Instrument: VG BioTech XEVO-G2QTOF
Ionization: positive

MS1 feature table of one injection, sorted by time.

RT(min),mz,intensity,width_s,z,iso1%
11.57,591.414,2.9e2,5,-,-
11.57,744.580,2.9e2,8,-,-
11.57,700.557,2.5e2,9,1,54
11.57,609.302,1.6e2,3,-,-
11.57,363.161,1.5e2,6,-,-
11.57,720.404,1.4e2,6,-,-
11.58,719.373,4.2e2,3,1,28
11.58,634.437,3.5e2,4,-,-
11.58,764.545,2.8e2,4,-,-
11.58,524.453,2.8e2,5,-,-
11.58,612.498,2.6e2,3,-,-
11.58,458.325,2.0e2,6,-,-
11.58,414.307,1.7e2,5,-,-
11.58,354.402,1.2e2,10,-,-
11.60,225.167,3.9e2,28,-,-
11.60,760.402,2.2e2,4,-,-
11.60,760.425,2.0e2,5,-,-
11.60,480.434,1.6e2,4,-,-
11.60,198.148,1.5e2,8,-,-
11.60,788.630,1.5e2,6,-,-
11.60,822.425,1.2e2,5,-,-
11.61,281.299,4.1e2,6,-,-
11.61,679.344,3.7e2,5,-,-
11.61,722.484,3.6e2,10,-,-
11.61,112.017,2.1e2,7,-,-
11.61,353.213,1.6e2,11,-,-
11.62,508.444,1.4e2,4,-,-
11.62,501.845,1.2e2,3,-,-
11.63,565.153,2.5e2,11,-,-
11.63,279.096,2.3e2,5,-,-
11.63,233.083,2.1e2,4,-,-
11.63,383.182,2.1e2,10,-,-
11.63,635.442,1.8e2,3,-,-
11.63,184.985,1.7e2,4,-,-
11.63,722.511,1.5e2,12,-,-
11.63,723.504,1.1e2,4,-,-
11.64,187.128,1.5e2,10,-,-
11.64,136.022,1.2e2,12,-,-
11.65,810.545,2.8e2,5,-,-
11.65,234.963,2.1e2,6,-,-
11.65,349.166,1.9e2,8,-,-
11.65,189.959,1.7e2,6,-,-
11.65,335.197,4.9e2,14,-,-
11.65,354.414,2.3e2,9,-,-
11.65,236.966,1.6e2,14,-,-
11.65,112.090,1.4e2,9,-,-
11.65,102.075,1.4e2,7,-,-
11.66,289.141,4.5e2,18,-,-
11.66,422.307,1.5e2,6,-,-
11.66,363.165,1.2e2,4,-,-
11.69,367.187,2.9e2,8,-,-
11.69,130.161,2.3e2,3,-,-
11.69,136.020,2.0e2,5,-,-
11.69,589.396,1.8e2,3,-,-
11.69,149.023,1.4e2,4,-,-
11.69,235.176,1.3e2,9,-,-
11.70,254.153,3.4e2,8,-,-
11.70,399.195,2.9e2,3,-,-
11.70,608.292,2.5e2,5,-,-
11.70,279.092,2.2e2,6,-,-
11.70,207.156,1.6e2,6,-,-
11.70,413.179,1.5e2,10,-,-
11.70,114.091,1.4e2,5,-,-
11.71,501.331,2.9e2,6,1,44
11.71,409.160,2.7e2,5,-,-
11.71,365.154,2.3e2,6,-,-
11.71,458.282,1.6e2,5,-,-
11.72,111.021,3.2e2,6,-,-
11.72,254.157,2.3e2,8,-,-
11.72,233.077,2.1e2,9,-,-
11.72,321.135,1.5e2,5,-,-
11.72,509.323,1.1e2,3,-,-
11.73,425.160,4.3e2,8,-,-
11.73,158.116,3.9e2,10,-,-
11.73,565.146,3.8e2,9,-,-
11.73,351.193,3.7e2,9,-,-
11.73,104.105,3.0e2,3,-,-
11.73,897.576,1.8e2,6,-,-
11.73,281.300,1.6e2,3,-,-
11.73,369.206,1.2e2,5,-,-
11.73,277.107,1.2e2,7,-,-
11.73,367.190,3.7e2,8,-,-
11.73,337.213,2.2e2,8,-,-
11.73,413.303,2.2e2,3,-,-
11.73,200.167,2.2e2,6,-,-
11.73,525.223,2.1e2,11,-,-
11.73,198.147,1.6e2,4,-,-
11.73,153.126,1.3e2,4,-,-
11.74,365.163,3.3e2,2,-,-
11.74,112.087,2.3e2,20,-,-
11.74,353.200,2.0e2,5,-,-
11.74,129.065,1.9e2,4,-,-
11.74,409.181,1.6e2,3,-,-
11.74,132.138,1.5e2,3,-,-
11.74,427.159,1.3e2,3,-,-
11.75,158.121,2.3e2,3,-,-
11.75,338.349,1.8e2,4,-,-
11.76,351.179,2.1e2,6,-,-
11.76,170.094,2.0e2,16,-,-
11.76,338.338,1.4e2,6,-,-
11.76,122.924,1.1e2,5,-,-
11.76,429.240,2.6e2,6,-,-
11.76,124.081,2.0e2,5,-,-
11.76,638.415,1.9e2,4,-,-
11.76,545.383,1.9e2,3,-,-
11.76,471.285,1.5e2,2,-,-
11.76,422.301,1.2e2,4,-,-
11.76,143.128,1.2e2,11,-,-
11.77,381.165,1.8e2,6,-,-
11.77,121.065,1.7e2,10,-,-
11.77,321.145,1.4e2,3,-,-
11.77,187.125,1.2e2,8,-,-
11.78,202.181,4.2e2,14,-,-
11.78,353.205,2.3e2,5,-,-
11.78,290.139,1.1e2,4,-,-
11.79,245.116,5.6e2,24,-,-
11.79,399.190,1.9e2,6,-,-
11.79,838.530,1.6e2,5,-,-
11.80,279.098,1.9e2,7,-,-
11.80,200.158,1.1e2,11,-,-
11.84,787.477,4.6e2,8,-,-
11.84,849.444,3.2e2,4,1,36
11.84,789.475,1.8e2,6,-,-
11.84,897.443,1.7e2,7,-,-
11.84,898.464,1.7e2,5,-,-
11.84,112.017,1.6e2,6,-,-
11.85,793.578,3.9e2,10,-,-
11.85,525.238,2.2e2,9,-,-
11.85,770.394,1.9e2,7,-,-
11.85,399.200,1.8e2,10,-,-
11.85,845.597,1.2e2,6,-,-
11.87,769.355,3.4e2,6,-,-
11.87,794.571,3.0e2,7,-,-
11.87,226.181,2.1e2,4,-,-
11.87,234.969,1.7e2,6,-,-
11.88,228.197,3.2e2,4,-,-
11.88,233.075,2.1e2,3,-,-
11.88,1014.680,2.0e2,4,-,-
11.88,102.074,1.8e2,4,-,-
11.88,281.298,1.2e2,8,-,-
11.90,570.352,2.3e2,8,-,-
11.90,560.384,1.2e2,3,-,-
11.91,335.203,4.1e2,12,-,-
11.91,527.313,2.4e2,4,2,80
11.91,235.132,1.6e2,8,-,-
11.91,337.201,1.4e2,7,-,-
11.92,504.296,4.8e2,8,2,46
11.92,349.185,3.4e2,6,-,-
11.92,493.844,3.2e2,7,-,-
11.92,112.084,1.7e2,5,-,-
11.93,504.811,4.0e2,4,-,-
11.93,881.612,4.0e2,5,-,-
11.93,570.341,3.4e2,7,-,-
11.93,970.642,3.4e2,6,-,-
11.93,1013.671,2.9e2,7,-,-
11.93,233.082,2.7e2,6,-,-
11.93,881.579,2.7e2,7,-,-
11.93,515.851,2.6e2,8,-,-
11.93,236.145,2.5e2,4,-,-
11.93,537.871,2.3e2,6,2,67
11.93,136.022,2.3e2,4,-,-
11.93,838.550,1.8e2,4,-,-
11.93,860.667,1.5e2,6,-,-
11.93,1057.729,1.1e2,5,-,-
11.96,925.607,3.5e2,9,1,79
11.96,750.507,2.8e2,5,1,59
11.96,706.517,2.4e2,6,-,-
11.96,353.207,2.3e2,9,-,-
11.96,881.563,2.2e2,6,-,-
11.96,104.104,2.0e2,6,-,-
11.96,926.648,1.9e2,5,-,-
11.96,607.289,1.8e2,6,-,-
11.96,526.805,1.7e2,4,-,-
11.96,182.990,1.7e2,6,-,-
11.97,526.310,5.0e2,3,-,-
11.97,349.170,3.5e2,6,-,-
11.97,705.472,2.7e2,3,1,64
11.97,837.598,2.4e2,8,-,-
11.97,548.826,1.6e2,6,-,-
11.98,813.508,2.8e2,3,-,-
11.98,351.198,2.7e2,4,-,-
11.98,794.537,2.3e2,3,-,-
11.98,527.331,2.1e2,6,-,-
11.98,429.007,1.6e2,5,-,-
11.98,354.401,1.6e2,2,-,-
11.98,399.190,1.5e2,9,-,-
11.98,429.163,1.5e2,4,-,-
11.98,170.093,1.5e2,5,-,-
11.98,793.560,4.9e2,13,-,-
11.98,234.963,3.0e2,2,-,-
11.98,184.984,2.4e2,11,-,-
11.98,640.535,1.9e2,5,-,-
11.98,235.183,1.4e2,4,-,-
11.98,794.524,1.3e2,8,-,-
11.98,189.962,1.2e2,3,-,-
11.99,793.546,5.2e2,10,-,-
11.99,881.590,4.8e2,3,-,-
11.99,526.317,3.8e2,3,-,-
11.99,684.556,1.9e2,4,-,-
11.99,596.514,1.7e2,2,-,-
